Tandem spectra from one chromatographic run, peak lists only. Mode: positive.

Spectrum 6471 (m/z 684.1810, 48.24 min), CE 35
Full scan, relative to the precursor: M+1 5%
258.1284 3
259.1440 2
286.1111 9
287.1404 9
288.2187 7
301.1352 100
302.1567 96
303.1368 77
304.2247 17
435.3730 2
463.3134 3
464.2180 4
465.1942 7
466.3070 3
507.2248 6
508.1820 2
533.2072 2
549.2200 11
550.2400 28
551.1910 88
552.2271 29
596.0014 3
597.1918 17
598.1212 6
639.0993 5
665.1169 3

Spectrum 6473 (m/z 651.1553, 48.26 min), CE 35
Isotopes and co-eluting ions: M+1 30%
271.0928 100
403.1661 2
433.1425 5
475.2598 3
519.1508 66
565.1216 6

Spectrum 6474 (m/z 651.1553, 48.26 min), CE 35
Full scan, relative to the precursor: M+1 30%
271.1286 100
272.1305 7
403.2986 2
433.1331 5
475.1688 4
519.1671 70
520.2748 6
565.1251 8

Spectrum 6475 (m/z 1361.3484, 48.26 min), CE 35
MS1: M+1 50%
635.2111 100
1342.9709 100

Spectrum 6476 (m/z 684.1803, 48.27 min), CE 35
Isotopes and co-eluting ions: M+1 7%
258.1325 4
259.0898 3
286.1205 9
287.1311 9
288.1509 7
301.1453 100
302.1669 86
303.1668 80
304.1172 14
435.2740 2
463.0851 2
464.1875 3
465.1319 8
507.1663 6
533.2292 2
549.2657 14
550.3677 33
551.1988 85
552.2774 21
596.2295 3
597.1687 18
598.1856 4
639.1905 4
665.2174 3

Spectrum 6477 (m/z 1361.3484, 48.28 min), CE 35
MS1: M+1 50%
1275.8723 92
1318.6404 84
1331.4797 100

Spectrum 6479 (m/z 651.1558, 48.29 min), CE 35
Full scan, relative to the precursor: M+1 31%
271.1334 100
272.1490 3
403.2555 2
433.1784 5
475.2451 4
519.1623 70
520.2687 3
565.1058 7

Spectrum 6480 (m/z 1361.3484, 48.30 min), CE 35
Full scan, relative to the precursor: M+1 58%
1127.4077 100

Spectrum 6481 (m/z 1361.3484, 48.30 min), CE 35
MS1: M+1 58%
1229.2363 100

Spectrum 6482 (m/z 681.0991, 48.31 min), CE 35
258.1021 2
286.1021 9
301.1054 100
463.1130 5
505.1327 4
549.1740 49
595.0937 8

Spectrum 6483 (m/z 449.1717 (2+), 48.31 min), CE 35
181.0583 4
284.9535 2
311.2191 6
366.0901 7
374.5096 10
375.2021 16
383.4154 10
384.1919 6
410.3728 2
411.2702 2
431.1411 9
440.0562 100
569.3929 6
587.2590 3

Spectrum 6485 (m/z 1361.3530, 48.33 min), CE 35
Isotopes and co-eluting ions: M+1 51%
561.3312 50
807.5499 60
1183.0896 100
1199.5123 83
1302.6832 89

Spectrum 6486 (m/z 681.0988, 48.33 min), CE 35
258.0838 3
286.1053 10
301.1326 100
463.1796 6
505.1633 4
549.1837 50
595.1755 8

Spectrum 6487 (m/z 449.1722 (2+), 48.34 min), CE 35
180.9742 4
311.1806 7
365.6697 4
366.3298 5
374.5230 8
375.1885 16
383.4634 11
384.2789 5
410.6564 2
431.1252 7
440.0440 100
567.4349 2
569.3808 5
587.3499 4

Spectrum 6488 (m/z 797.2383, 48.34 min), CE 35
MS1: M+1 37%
238.1017 5
268.8399 7
301.0156 6
331.3538 14
333.2488 10
385.3580 5
400.3276 5
416.3529 6
468.4911 6
471.4152 8
530.8337 7
534.2735 11
543.4785 7
549.2073 100
577.5313 9
587.2123 8
599.6552 6
616.1995 12
621.2064 8
634.1581 6
635.5316 8
639.1381 5
656.0263 8
666.6583 8
669.1782 5
677.4622 9
715.3116 10
731.4066 10
753.3690 23
759.5151 6
760.9070 9
767.0753 22
771.8002 32
778.7303 50
779.3961 11
781.1863 20

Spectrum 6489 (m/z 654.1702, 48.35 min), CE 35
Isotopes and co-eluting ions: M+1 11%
271.1437 54
272.1634 64
273.1416 45
274.1902 24
406.1916 3
477.4001 3
519.5617 4
520.3670 23
521.1572 36
522.2670 100
568.2470 6
610.1228 4
636.1954 4

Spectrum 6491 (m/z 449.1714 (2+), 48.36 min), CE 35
180.9850 3
285.0995 3
311.0622 7
365.9704 6
374.5319 11
375.2014 10
383.5691 11
384.2527 4
410.5995 4
431.0522 6
440.0448 100
569.3480 6
587.3585 3

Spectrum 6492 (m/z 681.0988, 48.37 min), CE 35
258.1470 3
286.1084 9
301.1482 100
433.2794 2
463.1013 6
505.2253 3
549.1268 51
595.0834 7

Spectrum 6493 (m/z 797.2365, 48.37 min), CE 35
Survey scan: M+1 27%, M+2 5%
228.9461 11
351.0714 8
379.4075 8
395.0749 8
416.7270 7
455.4131 8
485.1884 17
495.3724 8
505.5377 6
517.1797 11
531.3020 33
532.6664 8
535.6128 12
549.2451 100
667.3458 6
677.4340 6
679.5447 7
681.1030 11
693.5647 6
707.5944 8
711.6428 12
725.2060 9
742.9658 11
753.2548 36
760.7172 42
769.6051 7
772.5414 9
777.9970 9
779.2700 68
782.2142 7

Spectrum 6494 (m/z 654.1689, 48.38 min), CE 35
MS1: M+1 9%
271.0801 74
272.1156 99
273.1480 67
274.1691 45
313.1080 3
316.0131 3
435.2585 3
436.2334 6
475.9875 3
519.1859 8
520.1861 26
521.2923 57
522.1713 100
563.1378 3
566.6901 3
568.0632 6
609.5093 4
610.2165 4
635.3021 4

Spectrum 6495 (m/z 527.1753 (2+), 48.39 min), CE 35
181.0113 3
310.2542 9
311.1501 37
388.1772 10
397.1786 3
406.2667 3
410.2377 7
415.2281 6
424.2215 3
433.2780 7
435.3085 3
444.2578 4
453.1507 100
453.8023 10
462.1351 84
462.8203 6
480.1295 3
489.1523 18
508.6783 4
509.3790 6
518.1406 47
595.3733 3
613.2378 3
725.3162 7
742.4208 8
743.3611 45
744.4415 3
745.2744 3
753.3250 5
775.4332 2

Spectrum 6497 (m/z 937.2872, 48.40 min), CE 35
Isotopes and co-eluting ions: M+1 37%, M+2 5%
433.3044 22
537.0341 35
647.1933 35
691.1213 30
718.0405 20
753.1248 24
757.4451 39
805.4478 26
903.0060 29
909.5714 43
918.4559 100
919.7818 53

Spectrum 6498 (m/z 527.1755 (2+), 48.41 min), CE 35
181.0368 5
310.1097 5
311.1593 37
387.4907 3
388.2689 9
397.1245 7
410.1292 9
415.1796 10
424.0798 5
433.3049 6
435.2506 3
444.2046 4
453.1143 100
453.7568 12
462.1271 81
462.8369 10
480.2784 3
489.2198 24
509.3831 6
518.1505 50
595.3856 6
613.2491 3
725.1724 6
742.3588 9
743.2663 40
744.2936 4
745.3726 2
753.2930 5

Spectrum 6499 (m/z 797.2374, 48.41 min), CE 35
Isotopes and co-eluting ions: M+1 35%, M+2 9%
271.1959 17
271.9034 10
331.1834 11
343.0485 18
385.3141 9
395.9747 11
520.2964 19
531.2779 10
543.7162 25
549.1996 100
620.1485 10
634.7332 21
671.1273 14
686.2827 9
692.0500 8
705.4642 18
707.3739 53
724.9081 17
727.0761 10
729.7212 9
753.4144 62
760.3568 17
761.4456 23
763.9959 10
778.7293 16
779.4429 46

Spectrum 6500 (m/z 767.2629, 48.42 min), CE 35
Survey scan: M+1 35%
265.1234 75
271.1455 29
279.0569 15
301.1551 73
318.3802 14
328.3104 13
427.1665 21
447.8602 27
459.1946 20
462.9340 28
475.3026 12
483.1975 13
497.8146 24
507.8510 27
517.5563 14
557.3410 20
619.1573 19
634.9968 15
636.0715 31
637.4229 36
655.0483 17
661.8765 21
682.5234 15
684.4086 28
697.4057 40
706.9879 15
719.2438 29
721.2923 33
722.8826 22
731.5369 34
733.9062 41
736.5540 31
737.3105 70
748.5588 17
749.4072 100
757.5188 13

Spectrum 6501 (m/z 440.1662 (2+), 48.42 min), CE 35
130.7969 8
146.9979 3
180.9946 3
277.0059 3
284.9521 3
292.8184 3
301.1408 11
311.1082 13
323.1335 7
328.2491 4
329.6310 3
350.5743 2
358.0319 6
366.0458 75
366.7408 15
374.9758 100
375.8538 13
387.8363 7
389.0200 3
401.9158 24
402.7553 8
407.8675 6
416.9497 4
421.2647 13
422.2751 9
430.9788 46
431.8048 9
455.4461 2
568.3295 4
569.3767 12
570.4814 4
585.2214 7
668.6950 3
748.3917 16
749.2148 12
802.3362 4

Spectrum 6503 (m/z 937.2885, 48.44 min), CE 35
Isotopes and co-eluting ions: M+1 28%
527.2087 100
700.7745 60
723.7203 66
799.3681 94
829.6674 71
851.0145 72
893.4230 66
900.2214 100
919.5943 49

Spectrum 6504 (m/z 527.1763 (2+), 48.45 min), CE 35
181.0486 2
310.2847 3
311.0953 26
388.1663 10
397.1667 5
410.1271 7
415.1432 8
424.2957 2
433.3262 4
435.2704 2
453.1271 100
453.8406 6
462.1722 69
462.9738 2
489.1412 18
508.7046 3
509.3086 5
518.0794 31
518.7451 2
595.3972 4
725.4637 3
742.5441 7
743.4098 30
753.3297 3

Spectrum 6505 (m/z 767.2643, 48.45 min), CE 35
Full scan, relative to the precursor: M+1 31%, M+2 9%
258.3095 6
265.1429 84
267.2017 8
270.7164 15
272.2090 10
301.1651 20
303.2742 10
311.1953 17
322.9670 15
325.3272 29
359.7852 10
393.0251 10
409.3356 14
467.5642 9
477.5054 14
506.5917 8
519.4133 8
531.4195 15
543.9051 21
561.4606 9
571.3674 10
572.4264 14
587.2438 8
590.7237 18
700.4910 9
701.5508 12
721.1364 6
722.3523 9
723.2568 28
731.7641 23
735.2367 10
737.0352 100
748.4205 24
749.3527 39
753.4819 7
757.3647 15

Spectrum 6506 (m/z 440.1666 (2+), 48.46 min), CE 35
133.9605 6
193.1731 5
251.4741 4
257.1142 7
261.6786 8
293.2418 4
301.9433 5
310.1978 8
326.2933 4
327.5370 8
349.5874 6
365.4920 96
366.3977 37
372.3355 9
374.5580 43
375.2920 53
392.8571 12
394.3276 4
396.2346 12
401.7772 67
407.6048 4
410.3203 4
422.2463 17
425.2658 7
426.2430 5
430.8953 100
453.9457 5
472.9838 4
568.2210 8
569.5298 5
583.4292 7
654.4921 5
703.3779 4
748.4054 39
749.3967 13
803.2369 4

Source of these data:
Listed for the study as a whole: Petroselinum crispum, blank sample
Instrument: LTQ-FT (Thermo Fisher Scientific)
Run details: cultivar: Paramount; tissue: root; treatment: cultivation shelf grown, 15N labeled; organism: Petroselinum crispum
Title: LC-MS analysis of parsley
